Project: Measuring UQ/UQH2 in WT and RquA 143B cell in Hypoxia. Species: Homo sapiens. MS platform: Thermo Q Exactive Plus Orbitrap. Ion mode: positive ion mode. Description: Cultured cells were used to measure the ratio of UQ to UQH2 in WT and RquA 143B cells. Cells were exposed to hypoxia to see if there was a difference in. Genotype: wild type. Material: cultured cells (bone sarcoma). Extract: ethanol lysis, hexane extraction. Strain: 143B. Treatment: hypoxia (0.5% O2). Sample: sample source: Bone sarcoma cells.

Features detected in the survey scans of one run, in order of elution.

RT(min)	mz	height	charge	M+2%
7.93	812.613	8.5e4	-	-
7.93	822.627	6.4e4	-	-
7.93	722.511	4.6e4	-	-
7.94	798.540	8.0e4	-	-
7.95	796.599	1.1e5	-	-
7.96	796.624	1.1e5	-	-
7.96	708.519	6.7e4	-	-
7.97	824.528	6.6e4	-	-
7.97	771.622	4.6e4	-	-
7.98	857.751	3.8e4	-	-
7.99	873.731	5.1e4	-	-
7.99	722.491	4.7e4	-	-
8.00	798.516	9.3e4	-	-
8.00	800.540	5.0e4	-	-
8.02	812.613	7.9e4	-	-
8.02	796.598	1.1e5	-	-
8.03	722.490	4.8e4	-	-
8.03	824.552	4.7e4	-	-
8.03	718.818	3.8e4	-	-
8.04	771.624	4.6e4	-	-
8.05	746.843	4.1e4	-	-
8.05	822.651	6.1e4	-	-
8.05	797.627	6.0e4	-	-
8.05	749.633	4.4e4	-	-
8.05	812.638	8.3e4	-	-
8.05	799.521	5.2e4	-	-
8.05	896.723	4.1e4	-	-
8.05	852.578	3.9e4	-	-
8.06	722.491	5.3e4	-	-
8.06	800.538	4.4e4	-	-
8.06	732.827	7.5e4	1	30
8.06	797.603	5.5e4	-	-
8.06	822.626	4.9e4	-	-
8.06	856.594	4.2e4	-	-
8.07	800.561	4.3e4	1	-
8.08	812.501	4.8e4	-	-
8.09	822.651	5.6e4	-	-
8.10	774.868	4.1e4	-	-
8.11	824.527	6.3e4	-	-
8.11	762.850	4.2e4	-	-
8.12	798.517	8.2e4	-	-
8.12	822.627	5.5e4	-	-
8.13	761.866	7.1e4	-	-
8.14	790.885	4.1e4	-	-
8.14	616.627	1.3e5	-	-
8.16	893.693	5.4e4	-	-
8.16	812.636	8.5e4	-	-
8.16	722.510	5.1e4	-	-
8.17	879.741	4.1e4	-	-
8.18	616.639	1.3e5	-	-
8.18	822.652	6.2e4	-	-
8.19	616.627	1.1e5	-	-
8.19	770.594	1.1e5	-	-
8.19	799.518	5.0e4	-	-
8.20	749.632	4.4e4	-	-
8.20	841.773	3.9e4	-	-
8.21	749.612	4.3e4	-	-
8.23	616.640	1.3e5	-	-
8.23	824.524	5.4e4	1	-
8.23	921.736	3.9e4	1	-
8.24	796.623	1.3e5	-	-
8.24	770.617	1.1e5	1	-
8.24	812.636	9.0e4	1	-
8.24	800.562	4.5e4	-	-
8.26	770.594	9.9e4	-	-
8.26	824.526	6.4e4	1	-
8.26	822.626	5.5e4	-	-
8.27	881.760	3.9e4	-	-
8.28	749.613	4.3e4	-	-
8.30	822.651	6.7e4	-	-
8.30	616.640	1.2e5	-	-
8.30	701.408	6.6e4	-	-
8.32	800.562	4.5e4	1	-
8.32	879.749	4.2e4	-	-
8.32	799.542	4.0e4	-	-
8.33	775.636	6.6e4	-	-
8.34	616.626	9.4e4	-	-
8.35	797.606	6.2e4	-	-
8.35	618.623	5.0e4	-	-
8.35	799.517	4.3e4	-	-
8.36	923.750	4.1e4	-	-
8.37	770.617	1.1e5	-	-
8.37	824.551	5.9e4	-	-
8.37	771.601	4.8e4	-	-
8.38	616.626	1.0e5	-	-
8.38	800.562	3.8e4	1	-
8.41	616.641	1.2e5	-	-
8.41	879.743	4.5e4	1	-
8.41	919.705	4.2e4	-	-
8.43	798.541	1.0e5	1	-
8.43	896.723	4.8e4	-	-
8.43	760.863	1.2e5	-	-
8.43	770.594	1.0e5	-	-
8.43	822.652	6.5e4	-	-
8.43	824.527	6.4e4	1	-
8.43	602.611	4.9e4	-	-
8.43	749.618	4.3e4	-	-
8.44	771.624	4.6e4	-	-
8.44	616.626	1.1e5	-	-
8.44	800.562	4.2e4	-	-
